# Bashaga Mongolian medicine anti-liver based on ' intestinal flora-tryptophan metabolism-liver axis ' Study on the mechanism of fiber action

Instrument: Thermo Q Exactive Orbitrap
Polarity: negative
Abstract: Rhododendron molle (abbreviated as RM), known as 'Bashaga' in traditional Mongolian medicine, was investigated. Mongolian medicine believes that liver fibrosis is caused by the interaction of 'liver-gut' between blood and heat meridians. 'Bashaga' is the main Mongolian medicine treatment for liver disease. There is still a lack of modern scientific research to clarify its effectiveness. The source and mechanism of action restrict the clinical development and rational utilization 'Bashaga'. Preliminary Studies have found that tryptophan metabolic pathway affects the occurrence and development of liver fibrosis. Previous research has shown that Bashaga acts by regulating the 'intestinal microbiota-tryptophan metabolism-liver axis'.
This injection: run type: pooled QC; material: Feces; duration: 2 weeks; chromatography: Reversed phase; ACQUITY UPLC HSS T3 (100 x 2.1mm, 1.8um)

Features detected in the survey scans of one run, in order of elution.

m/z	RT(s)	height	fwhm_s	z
243.0333	177	7.0e4	9	-
211.0607	177	5.8e4	21	-
380.1827	177	4.3e4	13	-
287.1138	177	4.2e4	15	-
180.0295	177	4.1e4	9	-
264.0877	179	2.7e5	13	-
261.1244	179	1.8e5	11	-
277.1229	179	1.5e5	8	-
350.0887	179	1.2e5	17	-
263.1402	179	9.6e4	9	-
154.0613	179	8.5e4	15	-
242.1033	179	7.6e4	28	-
298.1296	179	5.6e4	13	-
324.1095	179	5.1e4	13	-
243.1712	182	5.0e5	11	-
536.2073	182	4.0e5	8	-
425.1029	182	3.2e5	11	-
293.1240	182	3.2e5	8	-
409.2809	182	2.2e5	8	-
356.0472	182	2.1e5	17	-
226.1081	182	2.1e5	11	-
277.0752	182	2.1e5	13	-
227.1033	182	1.9e5	8	-
472.2767	182	1.8e5	13	-
665.2824	182	1.8e5	11	-
348.1229	182	1.5e5	13	-
257.0601	182	1.1e5	15	-
193.0535	182	8.8e4	17	-
389.0907	182	8.5e4	17	-
347.1714	182	8.4e4	32	-
257.0671	182	8.3e4	11	-
312.1093	182	7.6e4	17	-
361.1620	182	7.2e4	15	-
317.0699	182	6.1e4	23	-
237.0612	182	5.9e4	17	-
318.1098	182	5.3e4	11	-
389.1825	182	4.6e4	11	-
257.1030	184	5.0e5	15	-
287.9607	184	4.3e5	8	-
149.0267	184	4.2e5	8	-
261.1343	184	4.0e5	27	-
301.1294	184	3.7e5	17	-
235.0645	184	3.7e5	21	-
289.0755	184	3.3e5	13	-
271.0473	184	3.3e5	8	-
289.1117	184	3.1e5	13	-
461.1853	184	3.0e5	13	-
455.1021	184	2.9e5	11	-
303.9764	184	2.8e5	6	-
279.0910	184	2.8e5	11	-
305.0703	184	2.5e5	15	-
337.0389	184	2.5e5	13	-
274.0334	184	2.4e5	15	-
281.0702	184	2.3e5	11	-
308.0782	184	2.2e5	8	-
347.0809	184	2.1e5	8	-
349.0963	184	1.9e5	28	-
134.0600	184	1.9e5	11	-
339.1114	184	1.9e5	11	-
132.0443	184	1.9e5	13	-
259.0724	184	1.8e5	8	-
331.0857	184	1.8e5	13	-
441.1220	184	1.8e5	11	-
467.1948	184	1.8e5	40	-
227.0559	184	1.7e5	23	-
322.9608	184	1.7e5	8	-
189.1125	184	1.6e5	17	-
301.0754	184	1.6e5	17	-
357.2145	184	1.5e5	11	-
449.1848	184	1.5e5	11	-
247.0647	184	1.5e5	11	-
216.0332	184	1.5e5	11	-
213.0763	184	1.4e5	34	-
325.0957	184	1.3e5	11	-
445.1899	184	1.3e5	31	-
151.0390	184	1.2e5	11	-
299.1138	184	1.2e5	34	-
681.2773	184	1.2e5	15	-
471.1344	184	1.2e5	13	-
463.1641	184	1.2e5	29	-
333.0647	184	9.9e4	6	-
330.0653	184	7.8e4	23	-
391.1062	184	6.7e4	19	-
345.0649	184	6.4e4	17	-
333.1344	186	4.6e5	8	-
377.1251	186	4.5e5	11	-
242.0224	186	4.3e5	8	-
296.6170	186	3.8e5	11	-
467.0651	186	3.8e5	8	-
175.0604	186	3.3e5	11	-
201.0764	186	3.2e5	13	-
161.0472	186	2.9e5	8	-
248.0560	186	2.9e5	11	-
291.0910	186	2.5e5	13	-
435.2057	186	2.5e5	15	-
291.0237	186	2.3e5	8	-
295.0854	186	1.9e5	11	-
330.2036	186	1.8e5	11	-
299.0706	186	1.8e5	8	-
194.0452	186	1.7e5	13	-
315.0910	186	1.7e5	17	-
199.9778	186	1.6e5	8	-
335.0805	186	1.5e5	11	-
300.1930	186	1.5e5	17	-
309.1371	186	1.5e5	15	-
459.1695	186	1.3e5	11	-
350.1278	186	1.3e5	8	-
346.9740	186	1.2e5	8	-
197.0449	186	1.2e5	8	-
238.0175	186	1.1e5	8	-
271.0824	186	9.6e4	13	-
244.0285	186	9.3e4	8	-
335.2077	186	9.1e4	25	-
366.8875	188	4.2e5	13	-
365.1274	188	4.1e5	10	-
368.8845	188	4.0e5	11	-
261.0881	188	2.0e5	8	-
269.1032	188	1.9e5	21	-
391.1983	188	1.4e5	17	-
417.1587	188	1.3e5	27	-
136.8906	190	5.2e5	36	-
287.0961	190	5.1e5	19	-
255.0873	190	4.3e5	10	-
343.0856	190	3.5e5	27	-
197.1176	190	3.2e5	8	-
377.2180	190	3.2e5	23	-
277.1557	190	2.9e5	8	-
394.1144	190	2.3e5	17	-
233.1391	190	1.7e5	11	-
363.1115	190	1.7e5	17	-
321.1468	190	1.6e5	8	-
245.0124	190	1.5e5	8	-
249.0804	190	1.5e5	19	-
515.1226	190	1.5e5	8	-
295.1299	190	1.4e5	19	-
370.8813	190	1.3e5	10	-
294.0984	190	1.1e5	6	-
337.0960	190	1.1e5	15	-
303.6069	190	9.8e4	17	-
194.9052	190	9.4e4	32	-
377.1024	190	7.1e4	15	-
804.8468	190	7.0e4	8	-
132.8991	190	6.9e4	34	-
427.2337	192	4.5e5	29	-
295.1214	192	4.0e5	10	-
361.1413	192	3.7e5	8	1
437.0908	192	3.6e5	13	-
241.0716	192	3.4e5	8	-
323.1170	192	2.8e5	19	-
323.0804	192	2.7e5	13	-
467.1018	192	2.3e5	8	-
329.0697	192	2.2e5	10	-
123.0440	192	2.1e5	21	-
291.1814	192	1.7e5	36	-
486.2548	192	1.6e5	21	-
247.1184	192	1.6e5	30	-
367.1763	192	1.2e5	17	-
341.0699	192	8.7e4	8	-
419.0996	192	7.8e4	13	-
135.0440	194	2.3e5	13	-
199.0969	194	1.2e5	19	-
359.1713	194	6.4e4	17	-
161.0428	196	5.1e5	8	-
575.3200	196	5.0e5	8	-
253.1080	196	3.0e5	19	-
631.2405	196	2.4e5	8	-
473.3231	196	2.3e5	10	-
353.1970	196	2.1e5	15	-
151.0755	196	2.0e5	8	-
262.0718	196	1.8e5	17	-
275.0598	196	1.8e5	19	-
461.1484	196	1.6e5	23	-
215.1284	196	1.4e5	27	-
423.0756	196	1.3e5	15	-
261.1708	196	1.3e5	13	-
313.1294	196	1.1e5	25	-
210.0766	196	7.4e4	17	-
215.0920	198	5.1e5	32	-
331.1762	198	4.6e5	19	1
725.5082	198	3.9e5	8	-
239.0920	198	3.1e5	15	-
275.1501	198	2.9e5	10	-
591.2824	198	2.4e5	17	-
424.2190	198	2.4e5	19	-
151.0390	198	2.4e5	10	-
276.0852	198	2.1e5	15	-
153.8676	198	2.1e5	21	-
283.0855	198	2.0e5	19	-
482.2876	198	2.0e5	13	-
175.0967	198	1.7e5	15	-
303.1813	198	1.4e5	21	-
365.1620	198	1.4e5	13	-
464.2761	198	1.0e5	15	-
341.0333	200	5.3e5	10	-
231.1234	200	4.6e5	25	-
319.2125	200	4.5e5	13	-
224.0924	200	4.2e5	19	-
333.1920	200	4.1e5	13	-
479.1490	200	3.8e5	8	-
254.1034	200	3.1e5	8	-
